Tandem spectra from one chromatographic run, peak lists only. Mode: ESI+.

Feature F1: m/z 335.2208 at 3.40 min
strong (>30%): 175.148 185.132 191.143 203.143 271.206 335.218
medium (5-30%): 159.117 163.148 173.133 253.195

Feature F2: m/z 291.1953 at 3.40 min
strong (>30%): 81.070 93.070 107.049 119.086 133.101 135.080 149.096 161.096 273.185 291.195

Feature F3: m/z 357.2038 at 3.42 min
strong (>30%): 259.130 357.203
weak (<5%): 87.920 109.030 149.059 156.928 260.133 268.721 288.007

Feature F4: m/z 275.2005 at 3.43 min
strong (>30%): 81.070 91.055 93.070 95.086 105.070 107.086 119.086 133.101 147.117 275.200

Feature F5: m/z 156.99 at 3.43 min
strong (>30%): 106.992 115.964 125.003
medium (5-30%): 53.940 74.938 78.997 92.948 97.008 126.956 133.975

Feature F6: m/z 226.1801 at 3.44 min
strong (>30%): 81.070 83.086 95.086 97.101 107.086 121.101 163.148 180.174 226.180
medium (5-30%): 57.071

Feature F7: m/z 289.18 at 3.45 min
strong (>30%): 135.044 185.096 289.180
medium (5-30%): 121.101 147.080 161.096 175.075 195.092 199.112 253.158

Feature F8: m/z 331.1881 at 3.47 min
strong (>30%): 331.187
medium (5-30%): 64.984 285.853
weak (<5%): 122.978 161.097 266.097 303.862 308.899 313.176

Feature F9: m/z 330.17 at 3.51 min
strong (>30%): 294.149 312.159
medium (5-30%): 162.055 174.054 252.101 295.152 313.162 330.171
weak (<5%): 202.086 254.117

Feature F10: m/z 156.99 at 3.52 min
strong (>30%): 106.992 115.964 125.003
medium (5-30%): 53.940 74.938 78.997 92.948 97.008 126.955 133.975

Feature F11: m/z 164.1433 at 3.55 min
strong (>30%): 113.964 164.143
medium (5-30%): 55.935 72.938 90.948 131.974
weak (<5%): 81.070 84.960 107.086 140.972

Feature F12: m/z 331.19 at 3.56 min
strong (>30%): 285.852 331.186
medium (5-30%): 83.049 121.016 164.852 303.861 308.868 313.177

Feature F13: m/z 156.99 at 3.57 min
strong (>30%): 106.992 115.964 125.003
medium (5-30%): 53.940 74.938 78.997 92.948 97.008 126.955 133.975

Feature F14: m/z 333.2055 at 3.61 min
strong (>30%): 83.050
medium (5-30%): 55.055 131.085 147.117 163.148 171.117 173.132 189.127 191.143 235.133

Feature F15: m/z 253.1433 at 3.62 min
strong (>30%): 147.117 165.127 189.127
medium (5-30%): 131.085 145.101 166.131 171.117 207.138 235.133 253.143

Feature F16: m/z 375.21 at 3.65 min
strong (>30%): 275.125 276.129
medium (5-30%): 277.131 375.214
weak (<5%): 331.224

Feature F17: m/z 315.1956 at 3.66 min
strong (>30%): 83.050 171.117 209.133 297.185
medium (5-30%): 95.086 107.086 173.133 185.133 211.148 251.179

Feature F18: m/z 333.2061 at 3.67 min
strong (>30%): 83.050
medium (5-30%): 131.085 147.117 163.148 171.117 173.132 189.127 191.143 217.123 235.133

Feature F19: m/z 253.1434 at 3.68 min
strong (>30%): 147.117 165.127 189.127
medium (5-30%): 131.086 145.101 166.130 171.117 207.137 235.133 253.143

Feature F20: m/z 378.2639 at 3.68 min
strong (>30%): 83.050 171.117
medium (5-30%): 131.085 169.101 172.120 173.132 187.148 217.122 269.190
weak (<5%): 105.070

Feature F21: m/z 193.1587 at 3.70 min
strong (>30%): 93.070 107.086 135.117
medium (5-30%): 81.070 95.086 109.065 119.086 133.101 175.148 193.159

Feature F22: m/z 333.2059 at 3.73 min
strong (>30%): 83.050
medium (5-30%): 55.055 131.085 147.117 163.148 171.117 173.132 189.127 191.143 235.133

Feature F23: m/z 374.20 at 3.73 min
strong (>30%): 275.125 276.128
medium (5-30%): 163.073
weak (<5%): 227.141 277.132 339.192 374.200

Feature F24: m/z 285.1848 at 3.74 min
strong (>30%): 285.185
medium (5-30%): 121.065 267.174
weak (<5%): 155.085 159.117 171.080 211.112 213.127 239.143 268.177

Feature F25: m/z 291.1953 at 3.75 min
strong (>30%): 79.055 81.070 93.070 97.102 119.086 135.080 145.101 147.081 161.096 291.195

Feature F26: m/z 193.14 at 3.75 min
strong (>30%): 119.049
medium (5-30%): 100.076 120.053 193.142
weak (<5%): 72.045

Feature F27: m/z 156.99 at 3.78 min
strong (>30%): 106.992 115.964 125.003
medium (5-30%): 74.938 78.997 92.948 97.008 126.955 133.975
weak (<5%): 53.940

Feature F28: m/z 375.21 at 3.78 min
strong (>30%): 276.128 343.188
medium (5-30%): 275.127 277.133 325.176 344.190 375.212
weak (<5%): 163.073 164.077 275.153

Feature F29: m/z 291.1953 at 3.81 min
strong (>30%): 111.081 151.075 207.138
medium (5-30%): 81.070 109.065 119.086 123.080 135.081 145.101 189.127

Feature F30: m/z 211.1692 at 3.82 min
strong (>30%): 71.050 105.070 107.086 135.117
medium (5-30%): 81.070 93.070 95.086 125.096 133.101 175.148

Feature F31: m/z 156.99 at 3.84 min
strong (>30%): 106.992 115.964 125.003
medium (5-30%): 74.938 78.997 92.948 97.008 126.955 133.975
weak (<5%): 53.940

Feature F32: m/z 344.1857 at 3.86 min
strong (>30%): 176.071 308.164 326.175
medium (5-30%): 188.070 216.102 266.117 268.133 309.167 327.178 344.187

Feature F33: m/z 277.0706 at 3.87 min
strong (>30%): 216.041 262.047 277.070
medium (5-30%): 188.047 219.029 229.013 233.044 244.036 247.023 263.050

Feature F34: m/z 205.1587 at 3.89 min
strong (>30%): 147.117 187.148 205.159
medium (5-30%): 71.050 95.086 105.070 107.086 113.097 131.085 145.101

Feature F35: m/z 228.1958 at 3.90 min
strong (>30%): 67.055 81.070 83.086 95.086 109.101
medium (5-30%): 55.055 69.070 97.101 175.148 212.065

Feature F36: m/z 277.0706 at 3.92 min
strong (>30%): 216.042 262.047 277.070
medium (5-30%): 188.047 219.028 229.013 233.044 244.036 247.023 263.050

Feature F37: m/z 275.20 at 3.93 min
strong (>30%): 91.055 105.070 119.086 133.101 145.101 147.117 275.200
medium (5-30%): 81.070 159.117 161.132

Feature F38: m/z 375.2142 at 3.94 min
strong (>30%): 275.125
medium (5-30%): 276.128 375.214
weak (<5%): 64.326

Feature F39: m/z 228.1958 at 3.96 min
strong (>30%): 81.070 83.086 95.086 109.101
medium (5-30%): 55.055 67.055 69.070 97.102 133.101 175.148

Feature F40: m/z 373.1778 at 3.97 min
strong (>30%): 275.125
medium (5-30%): 52.041 242.076 270.076 271.080 276.129 373.179
weak (<5%): 110.849 153.021 161.118

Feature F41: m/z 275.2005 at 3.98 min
strong (>30%): 81.070 91.055 105.070 119.086 133.101 147.117 275.200
medium (5-30%): 93.070 107.086 145.101

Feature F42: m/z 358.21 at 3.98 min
strong (>30%): 358.207
weak (<5%): 67.055 81.070 95.086 259.130 260.134

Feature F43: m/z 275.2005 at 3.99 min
strong (>30%): 91.055 105.070 119.086 133.101 145.101 147.117 275.200
medium (5-30%): 81.070 95.086 107.086

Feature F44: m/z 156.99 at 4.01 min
strong (>30%): 74.938 106.992 115.964 125.003
medium (5-30%): 78.997 92.948 97.008 102.092 126.955 133.975

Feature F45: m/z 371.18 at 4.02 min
strong (>30%): 229.083 311.162 337.177
medium (5-30%): 227.141 271.130 309.146 312.165 338.181 339.157 371.183

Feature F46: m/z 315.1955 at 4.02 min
strong (>30%): 83.050 171.117
medium (5-30%): 131.085 143.085 169.101 172.120 173.132 199.112 217.122 269.189

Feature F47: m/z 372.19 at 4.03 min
strong (>30%): 229.083 311.161 337.177 338.181
medium (5-30%): 230.087 271.130 309.146 312.165 339.154 340.160

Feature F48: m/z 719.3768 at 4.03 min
strong (>30%): 229.083 311.161 337.177 354.180 371.183
medium (5-30%): 227.141 271.130 338.181 339.156 372.187

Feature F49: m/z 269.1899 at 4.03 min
strong (>30%): 171.117
medium (5-30%): 83.050 143.085 169.101 172.120
weak (<5%): 156.093

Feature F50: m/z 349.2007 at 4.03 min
strong (>30%): 83.050 171.117
medium (5-30%): 143.086 169.101 172.120 173.133 217.122 269.190
weak (<5%): 131.085 199.112

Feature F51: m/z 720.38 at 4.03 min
strong (>30%): 229.084 311.162 337.177 354.180 371.183
medium (5-30%): 227.140 312.165 338.181 339.155 372.186

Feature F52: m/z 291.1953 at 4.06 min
strong (>30%): 79.055 81.070 105.070 107.086 109.065 119.086 131.086 135.080 145.101 147.080

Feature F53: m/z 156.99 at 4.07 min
strong (>30%): 106.992 115.964 125.003
medium (5-30%): 74.938 78.997 92.948 97.008 110.071 126.955 133.975

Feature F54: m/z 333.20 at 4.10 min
strong (>30%): 301.177
medium (5-30%): 83.049 217.119 257.151 302.180 333.202
weak (<5%): 80.024 173.132 259.167 301.210

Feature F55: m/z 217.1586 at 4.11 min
strong (>30%): 91.055 105.070 117.070 119.086 131.085 133.101 143.085 199.148 217.158
medium (5-30%): 159.116

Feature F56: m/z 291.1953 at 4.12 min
strong (>30%): 57.034 67.055 81.070 91.055 93.070 117.070 119.086 131.085 135.080 145.101

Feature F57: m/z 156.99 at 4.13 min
strong (>30%): 106.992 115.964 125.003
medium (5-30%): 74.938 78.997 92.948 97.008 126.955 133.975
weak (<5%): 113.964

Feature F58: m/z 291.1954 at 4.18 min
strong (>30%): 55.055 79.055 81.070 91.055 93.070 97.102 107.086 119.086 145.101 147.080

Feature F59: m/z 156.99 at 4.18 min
strong (>30%): 106.992 115.964 125.003
medium (5-30%): 74.938 78.997 92.948 97.008 133.975
weak (<5%): 72.938 126.955

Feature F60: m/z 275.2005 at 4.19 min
strong (>30%): 81.070 91.055 105.070 107.085 119.086 133.101 145.101 147.117 215.106 275.200

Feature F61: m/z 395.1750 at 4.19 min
strong (>30%): 98.097 311.117
medium (5-30%): 182.154 312.121
weak (<5%): 99.100

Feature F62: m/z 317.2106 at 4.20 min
strong (>30%): 83.050 107.086 119.086 121.101 135.080 135.117 149.096 177.091 299.199 317.210

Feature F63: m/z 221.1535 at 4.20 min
strong (>30%): 79.054 81.070 93.070 95.049 105.070 107.086 119.086 161.132 174.985 221.154

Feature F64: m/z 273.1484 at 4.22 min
strong (>30%): 227.143 255.138
medium (5-30%): 159.080 171.080 185.096 213.091 228.146 237.127 256.141 273.148

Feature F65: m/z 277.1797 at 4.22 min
strong (>30%): 137.060
medium (5-30%): 81.070 109.065 111.044 138.063
weak (<5%): 67.055 93.070 95.086 107.086 121.101

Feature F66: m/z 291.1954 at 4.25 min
strong (>30%): 79.055 81.070 107.086 109.065 119.086 131.085 135.080 291.195
medium (5-30%): 145.101 147.081

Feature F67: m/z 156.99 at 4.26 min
strong (>30%): 74.938 106.992 115.964 125.003
medium (5-30%): 78.998 92.949 97.008 133.975
weak (<5%): 72.938 126.955

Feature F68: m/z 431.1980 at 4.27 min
strong (>30%): 220.087 313.144 431.197
medium (5-30%): 195.092 221.090 237.113 314.147
weak (<5%): 119.060

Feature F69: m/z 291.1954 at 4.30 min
strong (>30%): 79.055 81.070 93.070 107.086 109.065 119.086 135.080 145.101 147.080
medium (5-30%): 67.055

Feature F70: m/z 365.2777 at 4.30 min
strong (>30%): 126.053 240.232 262.214 307.272
medium (5-30%): 308.275
weak (<5%): 92.074 95.086 219.861 241.236 365.273

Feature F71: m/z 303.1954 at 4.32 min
strong (>30%): 303.195
medium (5-30%): 83.050 149.060 199.111
weak (<5%): 119.086 121.101 145.101 171.117 175.111 189.090

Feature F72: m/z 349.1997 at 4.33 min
strong (>30%): 81.070 83.050 93.070 95.086 145.101 161.058 171.117
medium (5-30%): 79.055 131.085 133.101

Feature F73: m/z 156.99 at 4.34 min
strong (>30%): 106.992 115.964 125.003
medium (5-30%): 74.938 78.998 92.948 97.008 133.975
weak (<5%): 113.964 126.955

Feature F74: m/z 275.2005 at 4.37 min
strong (>30%): 81.070 91.055 93.070 105.070 119.086 133.101 145.101 147.117 159.116 275.201

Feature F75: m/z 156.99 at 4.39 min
strong (>30%): 106.992 115.964 125.003
medium (5-30%): 74.938 78.997 92.948 97.008 133.975
weak (<5%): 113.964 126.955

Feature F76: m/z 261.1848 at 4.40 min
strong (>30%): 81.070 105.070 107.086 119.086 121.101 133.101 147.117 261.184
medium (5-30%): 145.101 201.164

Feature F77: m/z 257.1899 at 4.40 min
strong (>30%): 121.101 199.148 257.190
medium (5-30%): 107.086 119.086 135.080 145.101 157.101 159.117 173.132

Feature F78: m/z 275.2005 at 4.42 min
strong (>30%): 95.086 105.070 107.086 119.086 121.101 133.101 147.117 159.117 173.132 275.200

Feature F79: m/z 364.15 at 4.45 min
strong (>30%): 266.117 308.164 309.167 364.149
medium (5-30%): 121.101 188.070 216.102 267.121 310.171 346.139

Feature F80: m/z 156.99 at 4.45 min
strong (>30%): 74.938 106.992 115.964 125.002
medium (5-30%): 78.997 92.948 97.008 133.975
weak (<5%): 72.938 110.071

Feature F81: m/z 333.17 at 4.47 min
strong (>30%): 83.050 333.167
medium (5-30%): 173.132
weak (<5%): 131.086 163.148 171.116 189.127 235.132 301.177 315.156

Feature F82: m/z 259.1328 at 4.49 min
strong (>30%): 213.127 241.122
medium (5-30%): 171.080 173.096 199.075 201.091 214.131 217.086 225.886 259.133

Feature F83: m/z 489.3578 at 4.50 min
strong (>30%): 443.352
medium (5-30%): 107.086 135.117 187.148 189.163 203.180 205.159 347.258 407.330 444.355

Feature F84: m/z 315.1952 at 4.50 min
strong (>30%): 83.050 171.117
medium (5-30%): 67.055 81.070 95.086 143.086 172.120 173.133 217.122
weak (<5%): 109.101

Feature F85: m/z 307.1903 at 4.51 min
strong (>30%): 83.050 111.044
medium (5-30%): 55.055 57.034 67.055 81.070 93.070 95.086 133.101 135.081

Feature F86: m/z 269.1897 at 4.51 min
strong (>30%): 83.050 143.085 171.117
medium (5-30%): 55.055 156.093 172.120
weak (<5%): 69.070 81.070 142.077 169.101

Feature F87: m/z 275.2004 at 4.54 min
strong (>30%): 81.070 91.055 95.086 105.070 119.086 133.101 145.101 147.117 159.117 275.200

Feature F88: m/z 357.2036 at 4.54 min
strong (>30%): 299.161 357.203
medium (5-30%): 300.165
weak (<5%): 63.956

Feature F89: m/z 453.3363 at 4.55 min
strong (>30%): 95.086 107.086 119.086 121.101 133.101 145.101 159.117 187.148 189.164 201.164

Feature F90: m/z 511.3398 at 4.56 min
strong (>30%): 467.349 511.340
medium (5-30%): 468.353
weak (<5%): 67.080 117.875 188.177 272.897 309.171 461.156

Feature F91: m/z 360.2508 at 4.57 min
strong (>30%): 360.251
medium (5-30%): 290.172
weak (<5%): 75.089 93.132 125.045 131.869 272.162 301.171

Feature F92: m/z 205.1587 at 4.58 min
strong (>30%): 81.070 105.070 113.964 119.086 123.117 145.101 173.132 175.148 187.148 205.158

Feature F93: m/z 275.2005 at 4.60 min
strong (>30%): 81.070 91.055 93.070 95.086 105.070 107.086 119.086 133.101 147.117 275.200

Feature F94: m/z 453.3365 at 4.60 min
strong (>30%): 95.086 107.086 119.086 121.101 133.101 145.101 159.117 187.148 189.164 201.164

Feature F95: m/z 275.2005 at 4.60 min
strong (>30%): 81.070 91.055 105.070 119.086 133.101 147.117 275.200
medium (5-30%): 93.070 107.086 145.101

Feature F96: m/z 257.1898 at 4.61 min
strong (>30%): 121.101 145.101 159.117 173.096 199.148 257.190
medium (5-30%): 131.085 157.101 229.159 239.179

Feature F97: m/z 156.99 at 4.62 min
strong (>30%): 106.992 115.964 125.003
medium (5-30%): 74.938 78.997 92.948 97.008 133.975
weak (<5%): 110.071 113.964

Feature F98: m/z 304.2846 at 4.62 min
strong (>30%): 56.050 57.071 58.066 71.086 74.061 122.081
medium (5-30%): 85.102 86.060 118.086 304.284

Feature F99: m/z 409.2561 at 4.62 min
strong (>30%): 409.255
medium (5-30%): 81.070 95.086 107.086 109.101 119.086 121.101 145.101 171.138 187.148

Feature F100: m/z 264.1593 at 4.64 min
strong (>30%): 123.044 166.050
medium (5-30%): 57.071 95.049 111.044 149.023 167.053 264.159
weak (<5%): 93.034 124.047

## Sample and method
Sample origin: Euphorbiaceae
Mass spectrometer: Q-Exactive Plus
Preparation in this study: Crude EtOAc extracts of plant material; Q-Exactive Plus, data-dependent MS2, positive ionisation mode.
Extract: ethyl acetate
Material: plant crude extract
Method: Q-Exactive Plus, ddMS2, positive mode
Setting: New Caledonia
Title: New Caledonian Euphorbiaceae part1
